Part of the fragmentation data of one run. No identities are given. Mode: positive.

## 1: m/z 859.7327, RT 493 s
184.073[17];801.681[100];859.729[13]

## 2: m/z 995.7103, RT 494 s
184.074[13];801.681[100];995.703[25]

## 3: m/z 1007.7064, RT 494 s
184.072[12];813.679[100];1007.706[22]

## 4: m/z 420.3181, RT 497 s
71.086[1];86.098[1];107.047[1];108.055[1];118.918[1];121.061[1];149.026[4];149.062[2];150.064[2];162.948[11];180.959[3];184.082[1];222.018[2];240.032[3];250.259[2];264.268[5];288.197[2];301.208[1];313.001[5];325.042[7];355.091[4];385.308[2];385.342[2];406.331[2];411.314[21];420.321[100]

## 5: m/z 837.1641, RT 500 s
146.981[3];184.073[15];449.001[3];640.594[6];643.025[5];643.524[6];652.604[14];653.601[65];654.609[50];667.610[7];764.570[3];764.591[6];765.590[8];776.591[12];777.593[89];778.604[100];778.656[4];779.560[4];779.623[3];790.609[8];809.649[5];813.543[4];819.011[3];823.659[52];824.664[36];835.662[35];837.168[35]

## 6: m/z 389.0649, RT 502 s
116.968[26];134.978[4];195.036[100];371.054[19];389.066[7]

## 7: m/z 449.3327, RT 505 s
59.063[100];104.113[8];116.969[8];195.034[24];197.036[17];206.047[5];254.089[17];254.994[9];255.099[11];264.263[7];272.974[4];390.071[7];391.065[7];410.335[25];419.333[62];420.316[19];420.340[7];420.825[9];428.339[55];428.828[5]

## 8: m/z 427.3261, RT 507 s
57.077[1];79.055[1];83.083[1];86.098[1];95.082[1];104.111[1];118.919[2];162.947[12];180.960[2];184.073[3];195.041[1];217.012[1];222.022[3];240.030[2];264.270[9];265.270[2];295.206[2];324.329[2];344.991[3];368.400[1];376.397[1];397.789[2];406.338[2];409.326[1];418.322[21];418.823[3];427.327[100]

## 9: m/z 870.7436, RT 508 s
59.063[3];184.072[10];632.642[2];794.681[13];810.648[2];812.616[67];812.683[5];815.691[3];837.680[5];838.688[6];852.713[2];870.741[100]

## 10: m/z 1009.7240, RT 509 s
184.073[12];815.695[100];1009.721[23]

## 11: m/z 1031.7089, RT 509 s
282.277[11];310.310[5];635.538[6];654.612[3];778.603[10];837.676[100];1014.780[22];1031.706[18]

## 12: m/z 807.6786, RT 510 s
59.063[6];184.073[12];185.075[2];431.347[1];624.494[2];624.576[4];645.587[1];696.312[1];747.554[1];747.598[3];748.496[3];748.552[4];748.631[1];749.602[2];749.624[1];764.564[2];776.648[1];777.659[1];782.588[1];790.644[1];805.029[1];807.673[100]

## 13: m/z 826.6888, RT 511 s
184.073[31];646.647[3];654.614[13];778.600[29];808.698[5];815.696[100];816.699[6]

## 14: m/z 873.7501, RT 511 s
184.073[15];815.696[100];873.748[15]

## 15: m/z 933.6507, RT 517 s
59.062[7];195.035[24];253.088[100];739.623[34];792.620[5];837.673[8];851.682[8]

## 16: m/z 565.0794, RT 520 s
195.036[23];310.994[5];329.007[11];371.054[100];565.084[9]

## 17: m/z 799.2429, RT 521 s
59.063[8];184.074[14];217.018[49];411.044[100];587.059[7];605.072[29];799.241[79]

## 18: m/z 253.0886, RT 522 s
59.064[42];116.969[68];134.979[6];152.990[3];195.037[100];253.091[10]

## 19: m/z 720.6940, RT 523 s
59.062[10];184.075[3];189.167[1];259.232[1];317.212[3];369.352[8];579.530[19];644.595[1];644.624[2];644.644[2];662.625[2];703.545[1];718.378[4];720.694[100]

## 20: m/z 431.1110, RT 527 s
116.968[17];195.036[62];237.083[100];431.113[11]

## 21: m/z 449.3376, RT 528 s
59.063[100];116.968[11];195.031[14];196.039[26];239.000[4];253.089[16];254.097[7];373.076[11];414.294[6];419.337[13];428.357[9];449.342[89]

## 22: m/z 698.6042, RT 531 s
369.351[100];370.353[19];371.358[14];645.561[3];663.566[9];681.567[6];698.601[56]

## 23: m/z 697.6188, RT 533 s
59.063[12];293.212[9];294.214[6];311.221[9];312.227[6];369.351[61];370.355[100];582.539[4];680.566[12]

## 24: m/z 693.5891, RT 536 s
59.063[9];245.110[1];264.260[2];499.364[1];628.300[1];635.532[26];635.648[3];658.569[4];675.441[1];675.645[1];676.390[1];676.595[1];676.629[5];676.647[1];693.587[100]

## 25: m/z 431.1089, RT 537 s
116.968[14];134.980[4];195.035[64];237.083[100];431.114[8]

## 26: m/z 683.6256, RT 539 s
59.063[48];195.035[7];243.214[8];284.244[8];285.256[5];367.334[26];368.339[33];383.324[8];384.316[34];385.342[60];386.346[95];409.332[18];410.333[32];538.491[4];565.223[6];577.540[8];578.518[37];579.540[14];586.454[6];625.404[6];638.631[6];648.586[5];648.606[5];665.630[10];665.658[50];666.453[26];672.619[100];672.662[19]

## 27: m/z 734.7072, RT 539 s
59.063[10];166.055[1];184.073[21];185.072[3];268.297[1];356.967[5];369.355[7];435.343[2];437.346[1];459.421[1];463.379[3];519.438[1];609.236[1];609.258[5];617.630[2];627.269[3];635.530[8];635.645[16];658.656[2];669.332[2];674.619[6];675.605[2];675.658[3];699.570[5];699.611[6];716.587[2];717.590[1];734.706[100]

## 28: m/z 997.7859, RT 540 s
427.359[3];429.371[64];430.379[6];445.365[37];488.432[2];503.415[2];504.422[4];935.634[2];997.784[100]

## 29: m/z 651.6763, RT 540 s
264.268[29];265.272[22];282.279[4];283.281[4];603.624[3];615.623[13];633.633[100]

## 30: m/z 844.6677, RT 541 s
116.968[5];184.073[34];185.076[3];195.036[100];632.630[5];786.594[9]

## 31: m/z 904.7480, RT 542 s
184.073[55];195.035[4];253.087[14];254.093[4];293.211[19];577.513[55];605.475[77];631.490[100];710.557[8];869.724[8];887.728[23]

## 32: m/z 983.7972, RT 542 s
307.297[4];427.353[4];429.372[25];445.366[100];503.419[14];789.612[4];983.792[96]

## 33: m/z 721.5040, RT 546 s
59.063[69];125.093[4];184.076[9];248.245[4];317.209[4];318.220[7];335.214[7];336.222[6];338.286[6];369.352[79];370.353[100];397.276[29];424.403[8];451.200[4];451.222[15];580.538[33];606.561[5];616.640[4];622.645[5];622.665[13];634.641[27];653.649[4];658.648[10];686.617[20];704.538[6];704.581[11];704.609[7]

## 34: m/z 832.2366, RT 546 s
147.065[1];184.074[3];221.083[4];266.996[1];281.051[5];295.101[1];299.063[1];341.016[3];355.069[20];400.978[1];415.038[3];429.091[3];489.052[1];503.105[4];577.127[3];649.509[2];772.614[1];773.511[2];774.596[1];815.211[1];829.545[1];832.235[100]

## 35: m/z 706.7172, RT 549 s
59.064[15];184.070[8];233.233[5];305.246[2];339.293[6];367.330[2];367.345[6];369.354[31];371.356[5];383.334[2];384.348[4];385.339[14];385.355[6];407.356[7];629.531[6];647.541[3];647.563[5];648.649[3];669.494[3];671.568[9];671.596[2];671.611[8];688.600[2];688.681[2];689.452[3];689.565[4];689.610[6];706.714[100]

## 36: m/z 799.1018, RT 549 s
217.017[55];411.045[100];587.060[4];605.073[33];799.098[20]

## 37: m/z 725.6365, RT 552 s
59.063[18];195.034[1];357.196[1];357.221[1];369.350[1];542.489[2];542.506[1];584.526[1];634.659[1];664.642[1];666.480[6];667.658[1];690.632[1];707.550[1];708.436[1];708.525[1];708.583[1];723.303[1];725.636[100]

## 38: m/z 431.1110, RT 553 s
116.968[16];195.036[76];237.083[100];431.108[8]

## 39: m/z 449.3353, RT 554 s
59.063[100];116.964[6];195.034[25];196.038[11];197.044[17];253.085[8];254.992[9];256.970[9];359.199[5];449.336[33]

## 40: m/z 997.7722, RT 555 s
59.063[2];429.371[43];430.380[11];445.367[18];488.432[5];504.425[3];997.768[100]

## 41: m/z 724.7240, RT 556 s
59.064[81];60.069[9];125.127[5];135.112[8];161.130[4];369.352[17];370.342[9];493.432[8];496.387[8];509.463[10];609.566[9];664.450[12];664.633[25];664.658[12];666.648[32];689.627[12];707.611[34];707.639[38];724.718[100]

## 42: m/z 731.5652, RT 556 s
73.074[3];74.059[5];74.098[3];184.071[29];195.030[8];360.346[20];369.357[24];370.352[28];370.377[8];640.625[100];696.586[29];731.561[23]

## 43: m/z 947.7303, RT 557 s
59.063[2];184.072[2];195.038[2];202.062[2];459.334[1];468.347[1];469.356[1];469.379[2];485.373[2];501.347[2];502.368[1];503.367[31];640.592[1];680.617[2];681.604[2];930.669[1];944.764[2];947.737[100]

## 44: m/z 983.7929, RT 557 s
427.363[4];429.372[99];430.377[6];445.368[39];446.386[3];447.374[4];503.417[6];606.550[3];787.599[5];788.601[7];789.617[18];789.667[3];966.754[4];983.793[100]

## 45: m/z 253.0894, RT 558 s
59.063[48];116.968[73];134.979[6];195.037[100];253.090[10]

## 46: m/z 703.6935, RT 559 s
184.072[10];317.208[1];333.202[1];335.209[1];335.217[1];343.262[1];344.264[1];360.331[1];369.351[1];370.352[1];615.475[1];640.624[2];701.423[1];703.690[100]

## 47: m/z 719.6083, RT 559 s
59.062[31];60.060[1];60.067[3];62.060[2];184.069[3];360.349[3];631.450[2];640.615[13];640.646[3];641.626[13];675.642[2];684.628[6];717.318[2];719.604[100]

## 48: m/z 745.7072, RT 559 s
59.066[3];88.075[24];184.073[12];370.356[3];679.619[2];680.627[5];687.566[3];710.615[3];745.703[100]

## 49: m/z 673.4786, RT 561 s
184.077[4];268.301[5];358.333[16];368.392[6];369.343[5];370.347[7];371.354[5];548.000[3];561.391[6];617.440[3];638.612[100];656.620[3]

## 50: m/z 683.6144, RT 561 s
360.348[6];361.353[5];367.334[14];368.338[18];369.350[66];370.354[100];386.348[4];641.630[17];648.577[34];666.575[4]

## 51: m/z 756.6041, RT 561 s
184.076[4];337.239[15];355.248[5];397.292[2];416.305[1];696.583[30];697.580[2];756.600[100]

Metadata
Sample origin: Homo sapiens
Clinical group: healthy control
Material: fasted plasma
Method: positive mode QTOF
Title: Metabolomics Workbench ST000664 - GNPS - Nutritional Psychiatric Illness Studies
